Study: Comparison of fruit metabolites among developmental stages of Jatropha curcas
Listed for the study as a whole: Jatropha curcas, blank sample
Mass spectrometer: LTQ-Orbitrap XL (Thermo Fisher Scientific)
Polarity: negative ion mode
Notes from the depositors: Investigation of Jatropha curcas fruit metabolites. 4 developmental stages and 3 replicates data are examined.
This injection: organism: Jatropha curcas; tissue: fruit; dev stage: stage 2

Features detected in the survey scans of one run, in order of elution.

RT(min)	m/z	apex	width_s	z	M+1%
53.10	441.251	1.0e5	35	-	-
53.16	1124.665	1.4e5	107	-	-
53.86	293.178	6.3e5	36	1	15
53.95	1050.290	1.4e5	118	-	-
54.11	863.555	1.1e5	16	-	-
54.44	1303.966	2.3e5	253	-	-
54.68	992.687	6.6e5	231	-	-
54.68	1068.656	1.6e5	268	-	-
55.08	1233.837	1.4e5	15	1	80
55.26	1069.659	1.2e5	180	-	-
55.47	865.548	1.5e5	89	-	-
55.50	935.558	8.7e5	330	-	-
55.50	939.564	1.1e5	16	-	-
55.53	1011.573	1.2e5	100	1	62
55.62	623.274	1.2e5	33	1	28
55.65	939.551	1.4e5	127	1	72
55.74	829.543	1.1e5	269	-	-
55.84	779.560	2.0e5	233	-	-
55.84	1139.719	1.8e5	308	-	-
55.84	442.924	1.5e5	42	-	-
55.84	989.831	1.1e5	69	-	-
55.87	1302.963	2.4e5	271	-	-
55.87	1348.119	1.2e5	84	-	-
55.96	967.761	9.8e4	82	-	-
56.29	325.183	5.2e5	80	-	-
56.38	1000.863	1.2e5	111	-	-
56.41	1304.968	1.2e5	242	-	-
56.47	1198.683	1.1e5	137	-	-
56.50	780.563	1.0e5	80	-	-
56.59	1349.122	1.1e5	251	-	-
56.69	865.531	1.8e5	169	-	-
56.72	1199.685	9.9e4	148	-	-
56.90	836.616	7.5e5	9	-	-
56.90	641.571	4.0e5	7	-	-
56.90	755.563	2.8e5	9	-	-
